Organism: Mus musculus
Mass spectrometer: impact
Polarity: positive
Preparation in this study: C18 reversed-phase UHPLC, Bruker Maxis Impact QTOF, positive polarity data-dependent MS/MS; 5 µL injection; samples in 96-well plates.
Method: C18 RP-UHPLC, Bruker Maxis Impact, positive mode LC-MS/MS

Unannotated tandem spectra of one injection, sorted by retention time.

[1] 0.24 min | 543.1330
203.0531,3
365.1057,100
366.1098,12
543.1346,47

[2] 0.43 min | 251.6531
70.0668,2
98.0602,8
122.0974,2
125.0709,24
154.0741,3
167.1178,32
194.1270,3
195.1126,100
196.1158,8

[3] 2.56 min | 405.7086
84.0456,5
84.0836,4
86.0972,5
91.0553,9
119.0484,18
120.0775,7
129.1008,29
130.0483,13
136.0746,100
137.0756,15
143.1159,10
145.0967,8
147.0433,14
147.0756,24
171.1108,10
173.0911,7
181.0973,19
222.1247,9
227.1034,8
233.1513,10
239.1503,18
240.1320,14
244.1280,50
245.1286,8
258.1573,5
286.1749,12
304.1639,8
359.2054,6

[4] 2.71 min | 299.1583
70.0650,6
84.0439,4
93.0698,2
98.0594,2
103.0533,18
112.0859,7
115.0858,3
120.0795,100
121.0827,11
140.0803,3
157.1062,7
166.0843,5
185.1012,5
228.1000,5
245.1264,5
286.1483,3
287.1476,18
288.1523,3

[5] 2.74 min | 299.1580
70.0657,4
84.0447,5
103.0529,15
104.0551,2
112.0853,7
115.0858,3
120.0794,100
121.0808,8
140.0798,4
157.1071,5
166.0838,3
185.1025,4
228.1001,4
231.1117,2
245.1247,3
286.1523,3
287.1478,13

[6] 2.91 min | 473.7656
119.0468,9
120.0781,7
129.1011,29
132.1013,12
136.0736,100
137.0773,12
147.0394,8
169.1308,23
181.0952,20
197.1269,14
202.0840,5
203.1367,7
239.1102,7
239.1463,10
240.0958,6
240.1307,12
268.1607,8
292.1243,9
311.1314,5
334.1386,5
342.1509,8
365.1489,7
387.1670,6
399.2586,8
400.6710,16
422.6852,13
423.1770,6
472.2206,15

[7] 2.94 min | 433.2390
70.0665,2
72.0806,5
116.0687,59
117.0719,5
120.0791,100
121.0817,9
183.1113,3
187.1043,37
188.1055,4
219.1459,79
220.1476,14
247.0986,3
247.1406,28
248.1445,4
318.1747,3

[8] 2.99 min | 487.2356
70.0649,4
84.0798,3
91.0529,4
101.0699,3
115.0843,5
119.0476,9
120.0786,6
129.1002,14
136.0733,100
137.0766,9
147.0415,10
165.0519,6
181.0944,15
182.0789,8
198.1201,5
226.1135,11
239.1466,5
240.1306,7
245.1261,3
247.1037,3
258.1566,3
292.1246,14
293.1101,6
310.1343,3
369.1865,4
390.1606,11
404.2215,5
407.1867,11

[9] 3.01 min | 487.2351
91.0528,5
101.0699,3
115.0841,4
119.0471,9
120.0781,5
129.0999,14
136.0733,100
137.0766,10
147.0413,11
165.0522,5
181.0941,12
182.0784,6
198.1196,5
226.1149,9
239.1467,6
240.1305,7
245.1251,3
247.1043,4
258.1568,3
292.1236,11
293.1105,5
310.1343,3
369.1866,3
387.1985,4
390.1601,10
391.1621,3
404.2216,5
407.1861,11

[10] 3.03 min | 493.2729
100.0735,2
112.1099,3
119.0471,7
120.0545,5
129.1364,4
155.1153,22
156.1183,2
169.1297,3
212.1733,3
214.1887,7
229.1986,19
251.0669,19
252.0686,3
253.0811,3
265.0818,66
266.0840,15
267.0887,2
322.1369,4
348.1509,2
419.1882,4
420.1953,2
450.2326,4
451.2383,2
464.2475,11
465.2517,4
476.2465,5
477.2478,2
493.2728,100

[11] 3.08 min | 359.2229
84.0434,4
86.0958,53
87.0536,5
96.0803,4
98.0214,5
110.0224,10
113.1041,14
120.0798,4
124.0370,4
132.0994,22
138.0872,21
141.0997,52
155.1150,80
166.0834,21
169.1304,7
171.1078,9
182.1243,5
182.1491,5
183.1095,58
200.1359,100
201.1393,6
217.1309,4
228.1335,7
245.1822,7
255.1606,4
279.1642,4
283.1563,6
325.1716,11

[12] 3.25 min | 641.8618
86.0954,2
129.1003,4
130.0479,4
147.0739,22
173.1258,15
201.1190,8
216.0952,5
216.1303,5
227.0983,5
244.1251,100
245.1270,12
288.1519,3
303.1241,3
398.1976,2
440.2427,3
503.2350,3
530.2864,2
631.3353,3

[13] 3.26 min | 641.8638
70.0654,4
72.0805,2
84.0452,2
101.0708,3
129.1011,2
130.0475,6
147.0750,25
148.0748,2
173.1254,12
201.1205,10
216.0935,5
216.1316,4
227.0998,6
244.1255,100
245.1284,16
288.1498,2
302.1674,2
303.1231,2
398.2023,3
416.2051,3
440.2425,2
503.2392,4
530.2913,2
631.3342,3

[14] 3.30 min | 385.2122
70.0715,5
84.0818,8
91.0532,9
110.0705,14
119.0490,17
120.0804,27
129.1010,50
130.0490,6
136.0745,100
137.0772,5
147.0429,14
191.1137,7
239.1456,13
240.1312,19
258.1599,6

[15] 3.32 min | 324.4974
70.0654,4
86.0972,3
91.0533,4
95.0592,5
103.0535,9
109.0743,3
110.0703,100
111.0724,7
120.0797,65
121.0802,9
136.0730,6
138.0659,5
162.1000,7
166.0612,15
166.0840,9
189.1044,3
191.1272,4
207.1233,42
208.1214,6
217.1056,21
223.1522,5
225.1005,3
234.1325,5
235.1170,52
236.1182,8
251.1484,3
263.1133,4
290.1490,4

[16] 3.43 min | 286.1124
91.0563,5
107.0852,8
121.0673,6
123.0467,10
127.0215,5
131.0005,6
135.0810,31
136.0863,7
140.0307,5
141.0031,12
149.0104,7
149.0546,12
151.0584,15
155.0175,8
157.0357,7
163.0761,90
164.0828,100
165.0874,13
179.0511,12
182.0263,6
197.0640,61
198.0687,9

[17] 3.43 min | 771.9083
157.0984,100
171.0777,41
173.0927,53
185.0925,73
189.1245,84
242.1146,33
272.1268,40
290.1719,33
324.1593,34
329.1846,35
411.1915,57
419.7221,57
437.2421,48
483.7508,89
484.2544,40
524.2736,34
533.2850,67
533.7878,45
583.8097,98
584.3107,67
638.3199,32
659.8406,37
660.3412,32
668.8482,32
704.3607,37
704.8648,48
705.3745,35
739.3679,55

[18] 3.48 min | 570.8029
70.0672,10
110.0726,29
120.0827,11
136.0769,100
137.0804,14
155.0829,26
156.0802,7
183.1522,11
217.1358,84
218.1400,13
235.1464,52
236.1502,8
240.1744,6
245.1316,25
252.1351,11
263.1416,19
270.1230,71
271.1257,10
317.6747,20
318.1731,7
337.2277,25
365.2231,15
439.7332,7
474.2874,13
480.2630,14
502.2820,22
537.2817,18
538.2902,7

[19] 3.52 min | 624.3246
393.9755,2
455.9923,2
475.9991,2
477.9948,4
540.0123,10
558.0225,4
622.0361,100

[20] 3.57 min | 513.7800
70.0672,11
72.0819,7
110.0719,22
120.0813,7
127.0894,5
136.0770,100
137.0798,12
155.0840,36
156.0790,57
183.1510,20
217.1362,54
218.1378,9
235.1470,23
240.1734,8
245.1313,12
252.1375,13
261.1513,6
263.1417,8
269.1388,14
269.1639,10
337.2262,33
338.2280,7
365.2206,13
366.2180,22
367.2187,7
382.7169,7
423.2412,21
424.2434,7

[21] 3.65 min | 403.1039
84.0825,4
89.0610,4
110.0699,12
120.0828,6
129.0989,5
136.0799,5
148.0398,4
149.0490,9
150.0562,7
163.0765,6
181.0205,14
182.0277,85
190.0893,8
191.0943,4
192.1039,100
193.1077,10
204.1059,9
205.1114,74
206.1198,83
207.1262,40
208.1274,5
209.0654,18
211.0772,4
238.0920,25
239.0990,5

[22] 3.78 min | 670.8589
110.0717,9
136.0764,21
155.0826,9
173.1296,62
174.1332,6
183.1510,5
201.1251,100
202.1274,11
217.1353,20
235.1464,10
245.1307,11
261.1249,6
270.1213,32
300.1946,52
301.1964,11
317.6699,7
337.2266,14
365.2226,11
439.7330,9
474.2855,8
480.2610,10
502.2815,16
521.2656,9
521.7665,8
537.2826,11
617.3084,6
634.3371,61
635.3375,22

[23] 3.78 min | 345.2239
70.0665,19
86.0988,13
110.0723,100
111.0737,5
116.0727,16
166.0638,6
178.1359,29
179.1376,5
183.1533,6
206.1314,8
207.1645,4
223.1572,65
224.1616,13
229.1589,14
234.1290,11
251.1519,53
252.1534,6
261.1350,6
279.1464,6
330.1940,5

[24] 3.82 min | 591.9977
86.0970,18
110.0733,13
120.0819,16
126.0225,12
136.0771,9
155.0967,12
208.0632,26
226.1217,14
227.1464,15
244.0976,15
253.1599,18
266.1263,28
267.1447,9
305.1437,10
317.2303,16
323.1495,12
335.2397,80
336.2412,24
353.2485,24
355.1671,11
408.2370,21
436.2340,69
437.2346,17
460.2545,86
461.2602,9
478.2681,100
479.2692,15
529.3551,14

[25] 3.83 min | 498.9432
70.0666,7
84.0825,4
120.0818,100
121.0851,10
129.1035,27
141.1033,13
169.0986,15
186.1252,17
199.1096,14
217.1355,28
218.1384,5
219.1510,42
220.1541,7
227.1044,30
245.1306,13
247.1465,16
258.1475,9
276.1582,7
315.1699,5
316.1696,4
318.1831,4
326.1740,11
333.1935,4
404.2537,4
461.2758,10
462.2404,5
467.2606,8
467.7616,4

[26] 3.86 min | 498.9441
70.0670,7
84.0827,4
103.0552,4
120.0820,100
121.0853,9
129.1036,27
141.1036,13
147.1144,4
169.0990,13
186.1254,15
199.1094,14
217.1357,26
218.1386,5
219.1512,35
220.1545,5
227.1050,28
245.1308,10
247.1470,14
258.1472,8
276.1578,5
316.1697,4
326.1744,9
333.1955,4
374.1742,4
404.2548,3
461.2778,8
462.2404,5
467.2620,7

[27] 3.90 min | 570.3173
70.0668,9
84.0833,8
120.0824,100
121.0847,10
129.1036,39
130.1065,6
136.0767,6
141.1036,18
169.0996,16
171.1161,5
186.1276,9
187.1118,7
199.1088,11
201.1244,6
215.1045,5
217.1360,35
218.1370,5
219.1516,51
220.1550,12
227.1041,33
229.1207,6
240.1325,9
245.1313,8
247.1447,23
248.1479,6
262.1408,6
297.1594,5
326.1765,19

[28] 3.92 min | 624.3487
183.1152,4
201.1260,12
229.1214,4
244.0965,3
475.9993,2
477.9944,4
540.0131,10
558.0237,4
622.0367,100

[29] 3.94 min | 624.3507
201.1254,2
393.9758,2
455.9931,2
475.9988,3
477.9946,5
540.0133,11
558.0236,4
622.0371,100

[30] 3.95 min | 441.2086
117.0351,4
145.0299,34
146.0335,4
149.0616,4
177.0568,100
178.0603,13
248.1315,3
265.1583,9

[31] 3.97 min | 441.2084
117.0349,4
145.0302,40
146.0331,5
149.0603,5
177.0570,100
178.0616,13
248.1304,2
265.1589,7

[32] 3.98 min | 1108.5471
86.0983,12
126.0562,14
183.1533,17
186.0786,12
203.0877,11
204.0886,26
211.1481,26
212.1057,51
261.1499,11
274.0962,49
292.1070,25
316.1585,12
318.1852,9
415.2390,100
416.2443,23
422.2458,16
495.1886,11
527.2624,9
708.0621,11
737.3931,13
798.4470,12
860.4703,10
860.8005,12
950.9692,41
951.4740,38
951.9741,20
952.4759,13
1108.5450,49

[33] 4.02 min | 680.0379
70.0674,13
86.0980,8
110.0746,8
116.0732,9
120.0824,100
129.1035,15
141.1036,11
143.1209,8
169.1002,20
183.1514,8
187.1445,8
199.1100,13
213.1245,18
215.1441,10
217.1362,33
219.1525,77
220.1555,12
227.1069,31
240.1389,7
244.0970,10
245.1299,15
247.1465,42
318.1883,10
326.1751,13
374.1779,7
460.1818,6
595.8099,6
596.3149,7

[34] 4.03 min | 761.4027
120.0822,44
159.1136,33
212.1437,22
226.1201,20
244.1328,64
245.1352,20
269.1089,37
278.1522,24
295.1441,38
323.1765,53
363.1840,21
380.1765,38
392.1986,100
395.2328,25
397.1714,37
410.2087,42
485.2483,42
485.7514,23
533.7748,19
632.8260,23
640.3753,44
673.3524,39
674.3556,19
682.3616,31
682.8588,33
747.8835,32
748.3805,37
759.3510,24

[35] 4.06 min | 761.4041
120.0825,34
159.1131,24
219.1510,27
247.1446,22
269.1091,33
278.1520,33
295.1450,47
296.1604,31
323.1756,52
363.1811,28
380.1765,45
392.1976,100
393.1967,23
395.2311,29
397.1730,25
410.2069,49
411.2155,22
471.2504,26
485.2474,57
485.7513,22
633.3286,21
640.3724,48
673.3522,58
682.3599,38
682.8618,44
747.8810,32
748.3848,34
748.8850,29

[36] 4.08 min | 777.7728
86.0985,24
131.1198,31
136.0769,46
155.0827,12
175.1214,13
183.1526,17
211.1479,8
214.1587,11
225.1272,17
240.1732,11
242.1534,100
243.1557,12
249.1633,27
266.1182,8
268.1700,13
277.1575,22
292.1333,20
351.2070,17
405.2198,57
406.2223,11
464.7604,15
465.2610,8
518.3069,11
530.3491,20
645.3771,11
761.4400,18
761.9457,17
762.4484,8

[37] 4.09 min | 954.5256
86.0980,2
110.0724,12
155.0943,8
186.0881,2
248.1160,2
249.1024,4
266.1280,24
267.1324,3
282.1486,1
299.1742,4
305.1418,3
322.1906,2
323.1510,8
324.1539,2
373.2046,2
408.2416,12
409.2434,3
436.2373,29
437.2407,7
438.2435,2
662.4086,2
736.4107,3
736.9047,2
885.4870,2
885.9922,2
945.5126,3
946.0188,2
954.5250,100

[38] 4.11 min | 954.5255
86.0987,2
110.0735,14
155.0946,9
186.0878,3
203.0868,2
226.1237,2
245.1188,4
249.1037,7
266.1300,26
267.1294,4
271.1775,3
299.1770,3
305.1409,3
323.1498,12
355.1663,2
408.2418,13
409.2448,3
436.2365,34
437.2369,8
489.2414,2
661.3430,2
736.4135,4
736.9059,2
885.4977,3
945.0225,2
945.5123,3
946.0205,2
954.5261,100

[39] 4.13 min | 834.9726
136.0770,81
169.1360,22
181.0992,48
197.1306,23
229.1578,72
230.1188,7
230.1608,10
244.1315,7
258.1127,15
264.1366,12
275.1068,17
280.1691,7
292.1332,100
293.1357,19
310.2170,12
404.1529,8
421.1777,64
422.1815,16
518.2332,7
617.3019,12
624.8839,29
625.3879,21
625.8896,7
686.4086,10
689.4080,9
730.3876,13
731.3899,7
834.9715,52

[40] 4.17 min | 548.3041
70.0666,6
84.0832,7
120.0823,100
121.0847,9
129.1029,24
130.0529,8
141.1036,7
147.0779,13
169.0993,11
186.1261,14
199.1111,16
217.1365,25
219.1513,10
227.1062,24
245.1322,11
247.1470,5
258.1466,6
267.1533,36
295.1481,19
296.1527,6
298.1781,7
326.1732,8
394.2209,6
397.2517,6
461.2825,7
467.2686,5
467.7630,7
496.3204,6

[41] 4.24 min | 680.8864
70.0663,4
110.0726,8
171.0787,5
183.1506,8
187.1120,2
189.0896,10
211.1469,6
217.0848,17
217.1367,2
218.0873,3
223.1566,3
229.1575,100
230.1600,15
244.0950,3
251.1520,5
316.1526,5
343.1622,2
365.1999,4
445.1995,3
461.2915,4
461.7419,3
478.2816,3
494.2411,5
559.2447,5
593.3041,2
607.3221,3
672.3279,5
673.3356,3

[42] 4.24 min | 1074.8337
86.0977,24
171.1131,22
173.0948,26
199.1088,27
203.0875,50
233.1525,100
234.1553,19
304.1882,23
316.1747,32
369.1808,30
441.2416,25
611.3484,18
640.3665,19
698.3561,19
702.3868,18
707.7296,30
708.0582,32
740.3945,17
769.4358,21
797.9442,30
798.4479,37
798.9457,19
860.1354,62
860.4678,59
860.8010,54
861.1392,41
989.1951,22
1061.5901,29

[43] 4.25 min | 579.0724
70.0673,15
120.0822,100
121.0857,8
129.1044,26
136.0795,5
141.1057,7
143.1184,6
169.0983,14
186.1281,6
199.1115,21
200.1174,5
201.1247,7
217.1370,21
219.1461,10
227.1056,29
234.1490,21
240.1396,5
245.1284,11
267.1533,32
268.1595,9
284.1427,5
295.1484,18
326.1759,10
343.1671,6
394.2125,8
438.2561,6
535.6357,6
566.3369,5

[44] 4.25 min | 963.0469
120.0834,11
136.0780,10
199.1098,23
203.0878,12
204.0917,13
227.1082,13
274.0984,18
296.1999,13
298.1783,79
299.1823,11
358.2063,18
369.2584,23
379.2389,11
395.2707,10
397.2511,100
398.2491,26
468.3250,19
478.3114,17
496.3182,90
497.3224,26
640.3640,12
701.7239,10
708.0590,10
714.8946,42
715.3912,31
715.8898,21
846.4460,14
963.0490,49

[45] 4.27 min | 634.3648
86.0984,14
110.0728,4
119.0514,3
136.0772,100
137.0802,12
175.1210,10
185.1661,3
187.1105,10
193.0969,8
221.0985,7
223.1586,4
229.1569,12
230.1596,4
243.1413,6
244.0971,3
249.1624,49
250.1645,10
271.1805,4
277.1578,17
278.1629,4
288.2071,4
334.1826,19
335.1883,4
371.1977,6
401.2923,5
436.2361,6
463.2205,4
529.3511,8

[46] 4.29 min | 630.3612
70.0678,9
86.0982,4
110.0727,12
120.0835,4
127.0882,3
136.0768,14
187.1101,35
215.1085,12
216.1056,3
223.1593,5
226.0867,4
229.1581,100
230.1630,14
244.0935,6
249.1614,6
251.1530,8
279.1476,3
344.1532,5
345.1512,4
365.1971,7
458.1971,11
459.1965,3
461.2914,4
466.2443,3
494.2411,7
571.2790,5
572.2812,3
607.3311,3

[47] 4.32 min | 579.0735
86.0990,9
110.0719,17
120.0820,100
129.1018,28
130.0524,17
147.0777,29
169.0991,9
183.1514,13
186.1264,11
199.1104,18
211.1467,18
217.1370,31
219.1485,11
227.1052,23
240.1365,9
245.1334,15
260.1623,13
267.1525,42
268.1519,9
295.1482,28
326.1768,12
347.1860,8
365.2001,46
366.1995,11
394.2147,10
461.2970,8
478.2831,33
479.2873,12

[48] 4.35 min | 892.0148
136.0769,68
169.1358,24
181.0991,44
183.1521,14
197.1310,22
211.1471,17
258.1122,12
264.1370,12
275.1059,16
280.1706,7
292.1331,100
293.1360,18
310.2168,14
342.2432,40
343.2469,9
404.1507,8
421.1781,70
422.1790,15
617.3001,13
681.4276,30
681.9296,24
682.4317,9
730.3886,18
745.9487,10
746.4520,9
787.4079,9
825.9655,8
892.0154,70

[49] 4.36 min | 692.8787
120.0825,81
121.0856,8
199.1110,6
204.1375,9
217.1364,17
219.1513,8
227.1058,26
245.1315,15
247.1476,9
267.1529,100
268.1564,20
295.1482,97
296.1509,22
326.1761,29
351.2085,19
374.1744,6
394.2176,33
395.2210,10
445.2520,6
450.2785,10
460.7529,11
461.2559,9
465.2564,8
471.2321,10
473.2466,7
570.2993,7
676.3757,41
677.3771,16

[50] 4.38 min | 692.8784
120.0824,93
121.0848,8
199.1101,7
204.1366,12
217.1364,17
219.1518,7
227.1064,27
245.1317,17
247.1479,6
267.1528,100
268.1561,19
295.1484,82
296.1515,20
298.1800,6
326.1748,26
351.2080,21
394.2180,27
395.2211,8
445.2523,5
450.2780,9
460.7544,8
461.2541,6
465.2527,6
471.2300,9
473.2440,9
570.2998,7
676.3765,35
677.3778,14

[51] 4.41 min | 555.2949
70.0656,12
86.0996,14
102.0602,10
120.0824,100
121.0837,10
132.1045,12
136.0769,50
148.0054,9
169.0987,12
193.1000,12
199.1133,14
217.1371,26
219.1510,29
221.0925,10
223.1104,19
226.1251,9
227.1063,43
245.1367,14
245.1866,14
247.1505,15
249.1644,24
258.1176,9
277.1599,19
326.1745,16
334.1789,40
518.2315,15
536.2474,51
537.2474,12
